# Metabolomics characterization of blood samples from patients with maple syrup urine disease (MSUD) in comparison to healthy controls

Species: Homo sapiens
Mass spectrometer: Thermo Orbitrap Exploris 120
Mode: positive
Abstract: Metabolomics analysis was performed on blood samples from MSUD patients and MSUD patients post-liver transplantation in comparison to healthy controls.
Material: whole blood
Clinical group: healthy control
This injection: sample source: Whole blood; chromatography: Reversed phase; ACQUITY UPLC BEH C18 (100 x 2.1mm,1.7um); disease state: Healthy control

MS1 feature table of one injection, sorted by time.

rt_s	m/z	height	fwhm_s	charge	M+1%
31	204.009	1.8e5	1	-	-
31	205.068	1.8e5	2	-	-
31	378.959	1.4e5	4	-	-
31	224.956	1.3e5	3	-	-
31	208.982	1.2e5	4	-	-
31	376.021	1.1e5	2	-	-
32	133.061	1.2e6	1	-	-
32	216.063	1.1e6	2	1	6
32	106.050	8.9e5	3	-	-
32	184.073	7.4e5	3	-	-
32	263.074	3.8e5	2	-	-
32	256.103	3.3e5	1	-	-
32	109.029	1.9e5	3	-	-
32	115.039	1.5e5	7	-	-
32	319.161	1.4e5	1	-	-
32	394.032	1.4e5	3	-	-
32	282.087	1.4e5	2	-	-
32	342.140	1.3e5	3	-	-
32	283.019	1.1e5	2	-	-
32	145.050	1.4e6	1	-	-
32	85.029	1.1e6	3	-	-
32	223.092	1.0e6	2	1	8
32	87.081	1.0e6	2	-	-
32	241.103	7.9e5	2	1	6
32	193.155	6.9e5	2	1	8
32	97.029	6.2e5	2	-	-
32	126.022	4.9e5	2	-	-
32	270.118	3.8e5	2	-	-
32	204.086	3.4e5	1	-	-
32	309.129	2.2e5	2	-	-
32	378.037	2.0e5	3	-	-
32	374.042	1.6e5	3	-	-
32	263.197	1.5e5	1	-	-
32	289.092	1.4e5	2	-	-
32	187.060	1.4e5	2	-	-
32	343.123	1.3e5	2	-	-
32	117.066	1.3e5	2	-	-
32	246.108	1.3e5	3	-	-
32	88.039	1.1e5	2	-	-
32	187.000	7.9e5	1	-	-
32	102.055	6.3e5	3	-	-
32	252.108	4.3e5	2	-	-
32	84.044	3.9e5	3	-	-
32	263.053	3.3e5	7	-	-
32	277.176	2.7e5	2	-	-
32	74.060	2.1e5	3	-	-
32	103.039	2.0e5	6	-	-
32	179.055	1.7e5	5	-	-
32	308.109	1.7e5	3	-	-
32	183.086	1.6e5	2	-	-
32	414.046	1.6e5	2	-	-
32	223.081	1.6e5	4	-	-
32	349.208	1.6e5	2	-	-
32	294.003	1.4e5	2	-	-
32	347.167	1.4e5	4	-	-
32	299.062	1.3e5	2	-	-
32	362.063	1.3e5	2	-	-
32	76.076	1.3e5	2	-	-
32	445.086	1.2e5	3	-	-
32	244.079	1.1e5	4	-	-
32	166.053	1.1e6	3	-	-
32	159.051	4.1e5	3	-	-
32	171.005	4.0e5	3	-	-
32	225.016	4.0e5	3	-	-
32	260.135	2.0e5	1	-	-
32	152.022	1.4e5	2	-	-
32	191.066	1.4e5	4	-	-
32	116.046	1.2e5	3	-	-
33	180.087	1.2e6	3	-	-
33	146.081	9.2e5	4	1	11
33	273.156	4.3e5	2	1	12
33	212.043	3.1e5	3	-	-
33	260.053	2.1e5	2	-	-
33	290.076	1.5e5	2	-	-
33	144.066	1.4e5	8	-	-
33	274.637	1.3e5	2	-	-
33	361.222	1.3e5	2	-	-
33	191.150	1.1e5	2	-	-
33	145.050	1.3e6	2	1	6
33	356.076	1.2e6	4	1	12
33	127.039	9.8e5	3	1	7
33	163.060	5.6e5	4	-	-
33	278.081	2.0e5	3	-	-
33	262.140	1.7e5	3	-	-
33	115.063	1.7e5	3	-	-
33	94.065	1.7e5	2	-	-
33	381.080	1.2e5	2	-	-
33	277.032	1.1e5	3	-	-
33	338.065	5.2e5	4	1	15
33	308.091	2.4e5	3	-	-
33	262.103	1.6e5	4	-	-
33	242.125	1.6e5	2	-	-
33	182.048	1.2e5	3	-	-
33	322.993	7.0e5	16	-	-
33	489.115	2.5e5	2	-	-
33	246.145	2.3e5	2	-	-
34	294.095	5.8e5	1	-	-
34	168.990	3.6e5	4	-	-
34	243.026	3.6e5	4	-	-
34	443.986	2.6e5	5	-	-
34	170.033	2.0e5	2	-	-
34	245.136	2.0e5	2	-	-
34	360.150	1.7e5	4	-	-
34	226.056	1.1e5	6	-	-
34	323.145	9.9e5	2	1	12
34	291.167	7.2e5	2	-	-
34	341.003	5.5e5	5	1	9
34	138.055	4.2e5	2	-	-
34	317.056	3.7e5	7	-	-
34	265.023	3.1e5	3	-	-
34	366.139	2.6e5	5	-	-
34	191.019	2.2e5	5	-	-
34	154.059	1.5e5	2	-	-
34	353.036	1.4e5	12	-	-
34	250.153	1.2e5	2	-	-
34	150.979	1.2e5	2	-	-
34	160.060	1.2e6	1	-	-
34	263.146	8.6e5	2	1	11
34	204.087	7.0e5	5	-	-
34	383.965	3.6e5	3	-	-
34	191.103	3.1e5	4	-	-
34	632.172	2.0e5	4	-	-
34	143.034	2.0e5	4	-	-
34	493.063	1.6e5	2	-	-
34	310.113	1.5e5	4	-	-
34	482.198	1.3e5	2	-	-
34	126.055	1.3e5	5	-	-
34	284.080	1.1e5	4	-	-
34	293.084	1.5e6	4	-	-
34	133.074	8.0e5	2	-	-
34	344.014	6.7e5	6	-	-
34	406.042	3.2e5	3	-	-
34	526.073	2.9e5	2	-	-
34	421.157	1.9e5	2	-	-
34	449.073	1.5e5	2	-	-
34	306.093	1.4e5	2	-	-
34	608.149	1.3e5	1	-	-
34	511.109	1.2e5	2	-	-
35	381.986	1.2e6	4	1	8
35	186.076	4.3e5	3	-	-
35	477.079	3.9e5	2	-	-
35	405.009	3.6e5	8	-	-
35	406.157	2.9e5	2	-	-
35	676.056	2.4e5	1	-	-
35	205.082	2.2e5	4	-	-
35	245.061	1.6e5	4	-	-
35	513.056	1.5e5	2	-	-
35	113.024	1.5e5	3	-	-
35	168.066	1.1e5	5	-	-
35	349.018	1.4e6	6	-	-
35	461.073	5.7e5	2	-	-
35	351.013	5.3e5	4	-	-
35	769.170	3.8e5	2	1	20
35	302.019	3.4e5	8	-	-
35	162.076	2.9e5	3	-	-
35	691.012	2.2e5	2	-	-
35	643.105	1.9e5	2	-	-
35	157.061	1.7e5	3	-	-
35	87.044	1.7e5	3	-	-
35	753.164	1.6e5	3	-	-
35	165.076	1.6e5	5	-	-
35	615.236	1.4e5	2	-	-
35	268.094	1.1e5	2	-	-
35	188.103	1.0e6	2	-	-
35	205.118	6.6e5	2	-	-
35	930.191	6.5e5	4	1	37
35	518.296	4.5e5	2	-	-
35	182.102	3.9e5	1	-	-
35	585.189	3.3e5	4	-	-
35	231.134	2.6e5	2	-	-
35	674.078	2.6e5	4	-	-
35	337.160	2.4e5	1	-	-
35	255.232	1.7e5	6	-	-
35	73.526	1.4e5	2	-	-
35	370.171	1.3e5	3	-	-
35	546.203	1.3e5	3	-	-
35	147.065	1.3e5	5	-	-
35	263.087	1.2e5	5	-	-
35	648.167	1.2e5	3	-	-
35	264.119	1.2e5	3	-	-
35	607.158	1.1e5	2	-	-
35	231.011	1.1e5	4	-	-
35	353.010	1.1e5	2	-	-
35	257.074	1.1e5	3	-	-
36	249.108	1.4e6	5	1	16
36	179.630	5.8e5	1	-	-
36	187.058	3.2e5	5	-	-
36	641.109	2.7e5	5	-	-
36	192.123	2.3e5	2	-	-
36	708.256	1.6e5	4	-	-
36	660.083	1.5e5	4	-	-
36	527.183	1.5e5	2	-	-
36	69.033	5.4e5	3	-	-
36	99.044	3.3e5	6	-	-
36	128.071	2.2e5	2	-	-
36	642.108	2.2e5	4	-	-
36	636.105	1.4e5	4	-	-
36	272.106	1.0e6	3	-	-
36	515.220	3.8e5	2	-	-
36	219.098	2.1e5	3	-	-
36	261.181	1.8e5	2	-	-
36	342.015	1.7e5	9	-	-
36	607.172	1.3e5	4	-	-
36	81.034	1.2e5	2	-	-
36	351.019	1.2e5	6	-	-
36	73.275	1.0e6	8	-	-
36	384.150	8.0e5	4	1	19
36	188.116	3.9e5	3	-	-
36	134.027	3.3e5	2	-	-
36	522.204	2.9e5	3	-	-
36	214.119	2.6e5	4	-	-
36	499.214	2.3e5	2	-	-
36	73.274	2.1e5	9	-	-
36	939.194	1.5e5	4	-	-
37	129.055	7.9e5	4	-	-
37	361.165	3.5e5	2	-	-
37	182.102	3.5e5	2	-	-
37	229.130	3.4e5	2	-	-
37	522.187	3.3e5	2	-	-
37	648.106	2.6e5	3	-	-
37	676.241	2.1e5	5	-	-
37	396.981	2.0e5	4	-	-
37	238.092	2.0e5	3	-	-
37	102.054	1.8e5	6	-	-
37	867.189	1.1e5	3	-	-
37	952.174	1.0e5	3	-	-
37	350.015	1.2e6	9	-	-
37	186.106	9.1e5	4	1	10
37	247.092	6.8e5	5	-	-
37	649.099	5.6e5	4	1	44
37	222.097	2.9e5	4	-	-
37	544.169	2.7e5	2	-	-
37	584.100	2.1e5	2	-	-
37	90.091	1.8e5	3	-	-
37	268.052	1.8e5	2	-	-
37	588.096	1.6e5	1	-	-
37	371.101	1.1e5	10	-	-
37	296.105	6.1e5	8	-	-
37	575.098	4.3e5	3	1	32
37	282.279	1.5e5	6	-	-
37	797.268	1.4e5	2	-	-
37	192.087	1.2e5	1	-	-
37	647.102	9.1e5	4	-	-
37	347.018	3.0e5	6	-	-
37	459.184	2.3e5	2	-	-
37	427.095	1.7e5	2	-	-
37	700.014	1.6e5	3	1	37
37	586.097	1.3e5	2	-	-
38	231.601	4.0e5	3	2	35
38	247.140	2.0e5	3	-	-
38	190.119	1.8e5	3	-	-
38	292.103	1.6e5	3	-	-
38	231.096	1.1e5	1	-	-
38	395.986	1.1e5	3	-	-
38	293.118	5.5e5	5	-	-
38	296.047	2.0e5	4	-	-
38	238.038	1.9e5	4	-	-
38	462.194	1.9e5	3	-	-
38	252.078	1.6e5	3	-	-
38	200.122	1.4e5	4	-	-
38	370.355	1.1e5	7	-	-
38	246.108	1.1e5	3	-	-
38	274.092	1.2e6	4	1	11
38	244.111	1.1e6	4	-	-
38	274.103	6.4e5	4	-	-
38	119.016	4.3e5	3	-	-
38	623.136	2.0e5	5	-	-
38	136.043	1.9e5	2	-	-
38	224.113	1.4e5	4	-	-
38	180.131	1.2e5	4	-	-
38	73.526	1.1e5	4	-	-
39	315.068	2.6e5	15	-	-
39	391.992	2.4e5	4	-	-
39	131.082	1.9e5	4	-	-
39	333.058	1.3e5	7	-	-
39	723.164	1.2e5	2	-	-
39	269.138	1.0e5	8	-	-
39	331.045	5.1e5	6	1	15
39	293.115	4.9e5	8	-	-
39	263.088	3.4e5	5	-	-
39	293.128	2.1e5	8	-	-
39	293.140	1.5e5	2	-	-
39	306.130	1.4e5	3	-	-
39	69.070	1.3e5	2	-	-
39	551.159	1.2e5	2	-	-
39	293.059	1.1e5	5	-	-
39	431.073	9.1e5	3	1	11
39	119.086	5.8e5	13	-	-
39	457.169	3.9e5	3	1	23
39	308.065	2.9e5	3	-	-
39	177.087	1.8e5	11	-	-
39	257.248	1.7e5	18	-	-
39	141.066	1.6e5	4	-	-
39	314.085	1.0e5	2	-	-
39	277.068	5.1e5	4	-	-
39	276.083	3.2e5	3	2	25
39	608.089	2.2e5	7	1	31
39	167.154	1.7e5	33	-	-
39	245.115	1.3e5	3	-	-
40	189.087	4.3e5	5	-	-
40	198.087	2.1e5	4	-	-
40	293.033	1.3e5	1	-	-
40	102.092	1.1e5	4	-	-
40	225.061	1.1e5	10	-	-
40	414.065	1.5e5	1	-	-
40	88.076	1.4e5	8	-	-
40	369.352	3.1e5	32	-	-
40	73.065	1.9e5	5	-	-
40	765.211	1.8e5	2	-	-
40	265.042	1.3e5	3	-	-
40	293.054	1.2e5	2	-	-
40	145.099	1.2e5	1	-	-
40	720.128	1.0e6	3	1	22
40	112.051	7.2e5	3	-	-
40	201.016	5.8e5	4	-	-
40	175.108	5.5e5	5	-	-
40	237.063	3.0e5	3	-	-
40	409.565	2.4e5	3	-	-
40	402.082	1.6e5	2	-	-
40	292.115	1.5e5	2	-	-
41	246.091	1.3e6	7	-	-
41	362.076	5.6e5	3	1	17
41	300.101	2.1e5	4	-	-
41	294.111	1.6e5	3	-	-
41	190.144	1.3e5	2	-	-
41	245.083	1.0e5	5	-	-
41	177.051	2.9e5	3	-	-
41	171.076	2.6e5	3	-	-
41	855.067	2.2e5	3	-	-
41	132.066	1.9e5	2	-	-
41	263.014	1.4e5	4	-	-
41	189.123	1.4e5	4	-	-
41	204.098	1.3e6	3	1	8
41	206.102	8.6e5	3	1	11
41	450.019	5.0e5	5	1	12
41	263.124	3.5e5	4	-	-
41	134.045	2.4e5	4	-	-
41	157.011	2.4e5	3	-	-
41	620.100	1.8e5	3	-	-
41	297.083	1.8e5	16	-	-
41	293.074	1.7e5	4	-	-
41	251.506	1.2e5	6	-	-
42	185.128	1.1e6	1	2	15
42	91.057	1.8e5	3	-	-
42	85.065	1.4e5	16	-	-
42	267.970	1.1e5	10	-	-
42	293.089	1.3e6	4	1	8
42	223.064	8.6e5	21	-	-
42	101.096	6.0e5	23	-	-
42	121.065	3.0e5	34	-	-
42	465.993	2.9e5	4	-	-
42	379.541	2.3e5	4	-	-
42	773.039	2.3e5	5	-	-
42	448.290	4.3e5	5	-	-
42	526.954	3.7e5	9	-	-
42	278.117	2.6e5	3	-	-
42	852.170	2.0e5	3	-	-
42	237.085	1.8e5	2	-	-
42	590.090	1.5e5	3	-	-
42	598.036	1.4e5	4	-	-
42	148.097	1.1e5	3	-	-
42	693.996	1.0e5	5	-	-
42	299.517	1.0e5	4	-	-
42	175.031	3.4e5	14	-	-
42	577.967	2.8e5	2	-	-
42	100.076	2.3e5	21	-	-
42	128.071	2.1e5	5	-	-
42	445.562	1.7e5	4	-	-
43	185.128	1.3e6	1	-	-
43	549.972	3.1e5	3	-	-
43	582.061	2.2e5	4	1	22
43	348.070	1.9e5	6	-	-
43	224.063	1.7e5	17	-	-
43	118.086	8.3e5	2	-	-
43	216.123	7.9e5	3	1	12
43	351.151	1.8e5	6	-	-
43	262.103	1.3e5	3	-	-
43	159.113	1.2e5	7	-	-
43	223.634	5.6e5	2	2	24
43	606.085	4.1e5	4	1	18
43	203.103	1.9e5	6	-	-
44	74.096	9.5e5	11	-	-
44	148.060	1.5e5	4	-	-
44	148.043	2.4e5	3	-	-
44	315.092	1.3e5	4	-	-
44	174.076	1.1e5	6	-	-
44	335.064	4.1e5	3	-	-
44	200.128	3.1e5	3	-	-
44	187.108	1.9e5	3	-	-
44	317.084	3.0e5	10	-	-
44	259.093	2.9e5	2	-	-
44	205.082	1.4e5	3	-	-
44	316.077	1.2e5	12	-	-
45	98.984	1.3e6	3	-	-
45	132.066	1.8e5	4	-	-
45	466.135	7.4e5	2	-	-
45	180.088	5.5e5	2	-	-
45	210.071	5.3e5	2	2	16
45	200.972	4.4e5	27	-	-
45	130.159	2.9e5	16	-	-
